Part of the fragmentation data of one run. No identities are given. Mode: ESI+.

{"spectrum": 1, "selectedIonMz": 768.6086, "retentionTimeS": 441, "peaks": [[120.966, 2], [164.007, 7], [184.073, 1], [341.304, 6], [492.346, 1], [498.352, 3], [579.533, 15], [585.487, 1], [585.543, 6], [605.553, 11], [627.533, 87], [709.531, 9], [725.511, 16], [766.081, 2], [766.106, 2], [768.607, 100]]}

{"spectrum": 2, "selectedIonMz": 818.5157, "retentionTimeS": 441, "peaks": [[164.007, 7], [184.072, 7], [327.287, 1], [432.217, 2], [445.201, 4], [488.247, 5], [633.579, 6], [635.488, 2], [635.559, 2], [655.563, 8], [677.547, 37], [715.460, 22], [758.500, 100], [758.559, 1], [759.530, 8], [760.599, 2], [775.523, 25], [776.513, 9], [812.612, 3]]}

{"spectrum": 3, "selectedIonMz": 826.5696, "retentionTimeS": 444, "peaks": [[162.954, 2], [184.072, 4], [307.262, 4], [309.278, 5], [605.552, 1], [628.538, 1], [643.507, 1], [767.499, 18], [811.609, 1], [823.920, 1], [826.574, 100]]}

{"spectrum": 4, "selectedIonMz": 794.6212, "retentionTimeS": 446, "peaks": [[120.965, 2], [164.007, 9], [184.073, 17], [451.287, 3], [469.271, 2], [492.346, 3], [510.354, 2], [605.551, 11], [611.561, 3], [631.566, 13], [653.549, 38], [671.554, 2], [735.553, 8], [735.605, 2], [751.528, 22], [788.616, 4], [794.621, 100]]}

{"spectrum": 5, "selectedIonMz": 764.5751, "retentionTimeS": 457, "peaks": [[102.128, 20], [184.072, 8], [185.075, 2], [186.076, 1], [439.199, 1], [495.265, 5], [551.327, 7], [579.533, 9], [607.390, 11], [663.453, 29], [764.575, 100]]}

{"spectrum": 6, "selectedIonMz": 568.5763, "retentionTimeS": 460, "peaks": [[281.295, 5], [282.279, 21], [283.283, 14], [284.285, 11], [285.288, 4], [299.307, 3], [300.309, 3], [301.312, 4], [302.314, 2], [309.327, 7], [310.310, 23], [311.315, 13], [312.317, 14], [313.320, 6], [327.335, 2], [328.341, 3], [329.342, 5], [330.348, 2], [495.266, 1], [550.560, 4], [551.333, 2], [568.576, 100]]}

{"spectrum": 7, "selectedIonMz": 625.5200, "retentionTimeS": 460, "peaks": [[59.063, 4], [88.112, 14], [269.223, 1], [283.284, 2], [287.235, 2], [327.340, 1], [339.289, 7], [393.305, 2], [439.199, 1], [440.207, 3], [495.264, 3], [496.269, 8], [538.540, 6], [551.321, 2], [552.329, 8], [565.571, 2], [566.571, 14], [585.652, 1], [587.550, 53], [608.394, 31], [623.590, 1], [625.519, 100]]}

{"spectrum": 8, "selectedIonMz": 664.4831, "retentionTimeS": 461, "peaks": [[327.078, 2], [328.080, 1], [383.141, 4], [384.144, 4], [439.204, 12], [440.207, 18], [495.266, 29], [496.270, 69], [551.328, 20], [552.332, 77], [565.565, 5], [604.517, 3], [607.390, 13], [608.395, 100]]}

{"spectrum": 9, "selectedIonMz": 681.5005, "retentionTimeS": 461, "peaks": [[384.141, 1], [439.202, 2], [440.205, 4], [495.265, 9], [496.268, 19], [551.327, 6], [552.331, 25], [607.390, 4], [608.394, 34], [663.454, 2], [664.458, 100]]}

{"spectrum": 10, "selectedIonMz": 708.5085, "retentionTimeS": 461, "peaks": [[309.278, 4], [311.298, 7], [359.250, 3], [422.373, 3], [439.206, 4], [439.225, 4], [495.261, 18], [495.277, 2], [496.265, 14], [496.285, 3], [551.329, 32], [552.326, 9], [565.569, 10], [565.591, 3], [587.549, 3], [607.389, 52], [608.395, 9], [648.488, 3], [648.564, 13], [663.455, 55], [666.560, 3], [708.509, 100]]}

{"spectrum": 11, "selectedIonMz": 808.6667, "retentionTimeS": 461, "peaks": [[146.980, 11], [184.072, 7], [227.129, 7], [264.268, 4], [491.370, 7], [509.382, 31], [587.544, 4], [603.535, 34], [625.515, 64], [628.602, 8], [721.473, 6], [749.509, 90], [773.629, 19], [791.643, 5], [808.661, 100]]}

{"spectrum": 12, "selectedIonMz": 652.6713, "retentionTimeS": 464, "peaks": [[88.113, 53], [281.295, 1], [282.279, 1], [299.306, 1], [309.326, 1], [310.311, 1], [327.337, 1], [565.566, 16], [650.574, 1], [652.672, 100]]}

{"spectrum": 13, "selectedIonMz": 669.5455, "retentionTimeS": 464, "peaks": [[102.127, 2], [103.131, 1], [171.114, 1], [269.225, 1], [283.263, 3], [284.267, 2], [287.235, 2], [311.293, 4], [312.296, 3], [313.252, 1], [313.271, 3], [339.268, 2], [339.290, 3], [365.307, 1], [413.306, 2], [567.573, 2], [568.572, 3], [587.547, 51], [610.385, 1], [628.491, 3], [651.533, 6], [669.544, 100]]}

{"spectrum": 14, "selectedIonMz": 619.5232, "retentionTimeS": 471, "peaks": [[131.087, 2], [205.193, 1], [245.224, 1], [261.217, 1], [263.236, 1], [264.268, 1], [271.246, 1], [285.251, 1], [289.253, 6], [313.274, 7], [337.279, 1], [339.289, 12], [363.291, 2], [509.470, 2], [525.895, 1], [527.482, 6], [542.916, 1], [545.489, 4], [560.928, 1], [601.520, 30], [602.513, 1], [619.529, 100]]}

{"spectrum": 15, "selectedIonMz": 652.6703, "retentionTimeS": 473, "peaks": [[88.113, 47], [281.295, 1], [282.278, 1], [299.306, 1], [309.327, 1], [310.311, 1], [327.337, 1], [565.566, 14], [650.553, 1], [650.597, 1], [652.672, 100]]}

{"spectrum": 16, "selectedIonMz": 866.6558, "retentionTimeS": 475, "peaks": [[184.072, 11], [584.541, 1], [587.546, 2], [588.553, 6], [749.510, 1], [781.559, 2], [784.578, 2], [807.552, 1], [807.585, 1], [807.610, 1], [808.582, 6], [831.376, 1], [863.856, 1], [866.664, 100]]}

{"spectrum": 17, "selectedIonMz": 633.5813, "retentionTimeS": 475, "peaks": [[95.089, 1], [264.274, 1], [265.249, 1], [265.273, 1], [295.192, 1], [321.209, 1], [339.219, 1], [551.626, 1], [559.510, 1], [565.547, 1], [565.571, 2], [603.617, 1], [615.531, 3], [631.416, 1], [631.485, 1], [631.549, 1], [633.580, 100]]}

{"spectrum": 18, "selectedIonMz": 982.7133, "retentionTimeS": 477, "peaks": [[503.115, 1], [812.673, 3], [832.668, 18], [837.441, 3], [837.674, 10], [922.619, 14], [922.652, 5], [982.716, 100]]}

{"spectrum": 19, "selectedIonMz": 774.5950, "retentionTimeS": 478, "peaks": [[184.072, 12], [633.579, 68], [714.535, 1], [774.600, 100]]}

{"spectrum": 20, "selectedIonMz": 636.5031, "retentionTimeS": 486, "peaks": [[71.064, 10], [263.233, 8], [281.299, 19], [282.278, 17], [283.267, 8], [313.290, 48], [337.268, 46], [339.286, 40], [537.533, 100], [576.487, 18], [601.517, 82], [601.561, 57], [601.602, 24], [604.536, 18], [618.613, 74], [619.586, 25]]}

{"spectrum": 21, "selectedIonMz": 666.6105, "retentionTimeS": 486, "peaks": [[88.111, 2], [102.127, 34], [281.294, 5], [282.278, 7], [283.262, 5], [309.279, 7], [309.320, 3], [310.309, 6], [311.294, 100], [327.228, 4], [327.332, 4], [328.231, 7], [340.292, 7], [341.294, 3], [554.348, 4], [565.567, 39], [631.554, 12], [664.545, 4]]}

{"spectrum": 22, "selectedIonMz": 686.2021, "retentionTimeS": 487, "peaks": [[147.064, 2], [221.080, 2], [223.083, 1], [296.105, 1], [299.066, 1], [311.296, 1], [341.027, 4], [342.023, 2], [343.015, 6], [355.073, 7], [356.068, 5], [357.072, 5], [361.026, 2], [391.284, 2], [429.088, 9], [430.090, 8], [431.087, 17], [626.506, 1], [644.528, 4], [651.527, 4], [669.530, 2], [686.201, 100]]}

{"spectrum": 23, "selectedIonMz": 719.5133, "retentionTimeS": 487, "peaks": [[320.193, 2], [321.209, 78], [339.221, 20], [377.235, 9], [381.277, 3], [395.250, 3], [578.524, 2], [599.480, 3], [603.469, 3], [659.492, 100], [717.220, 2]]}

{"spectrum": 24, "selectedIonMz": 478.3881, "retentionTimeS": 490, "peaks": [[88.113, 100], [137.094, 2], [478.385, 65]]}

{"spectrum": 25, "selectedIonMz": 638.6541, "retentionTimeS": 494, "peaks": [[74.098, 3], [102.128, 3], [121.100, 1], [135.117, 1], [265.251, 2], [282.279, 2], [299.303, 1], [309.326, 5], [310.310, 9], [311.293, 2], [313.273, 1], [327.337, 4], [339.289, 64], [341.302, 1], [537.534, 2], [565.569, 5], [593.596, 30], [601.594, 1], [603.535, 100], [620.632, 2], [621.542, 6], [638.653, 36]]}

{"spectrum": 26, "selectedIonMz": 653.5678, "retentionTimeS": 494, "peaks": [[59.062, 1], [88.113, 16], [89.116, 2], [310.310, 1], [310.328, 1], [315.283, 1], [327.337, 1], [328.339, 1], [339.289, 3], [340.290, 2], [353.304, 2], [354.309, 2], [365.305, 2], [565.569, 1], [566.568, 6], [593.594, 1], [594.602, 4], [618.549, 8], [635.654, 4], [636.557, 1], [651.481, 1], [653.568, 100]]}

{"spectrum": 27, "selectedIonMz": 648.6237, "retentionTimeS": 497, "peaks": [[121.098, 3], [264.267, 2], [266.281, 2], [280.268, 2], [282.278, 9], [284.299, 4], [300.289, 5], [313.272, 2], [317.285, 3], [318.288, 4], [339.294, 2], [340.291, 2], [341.303, 2], [364.292, 2], [556.508, 2], [556.525, 2], [574.525, 3], [599.606, 26], [612.619, 2], [630.555, 27], [630.616, 82], [648.626, 100]]}

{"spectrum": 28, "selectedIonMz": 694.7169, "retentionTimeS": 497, "peaks": [[102.127, 35], [253.253, 1], [309.281, 4], [309.325, 2], [310.309, 4], [311.291, 3], [327.340, 4], [407.260, 1], [579.534, 84], [580.534, 1], [593.599, 25], [593.629, 1], [595.611, 2], [631.545, 1], [634.556, 2], [677.507, 2], [692.506, 1], [694.717, 100]]}

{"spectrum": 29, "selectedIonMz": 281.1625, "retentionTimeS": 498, "peaks": [[121.027, 3], [122.033, 4], [123.034, 4], [149.023, 54], [150.026, 74], [151.027, 100], [180.073, 1], [205.083, 2], [206.089, 3], [207.090, 16], [221.047, 1], [221.089, 1], [281.166, 10]]}

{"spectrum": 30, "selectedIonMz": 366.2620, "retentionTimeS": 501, "peaks": [[88.112, 100], [204.059, 1], [279.095, 1], [366.266, 8]]}

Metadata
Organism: Homo sapiens
This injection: time: 24 h; method: QTOF positive mode; material: cells; dose: 200 uM; medium: delipidated serum DMEM; genotype: non-target control; strain: Huh7 Lok cell line; treatment: oleic acid
Data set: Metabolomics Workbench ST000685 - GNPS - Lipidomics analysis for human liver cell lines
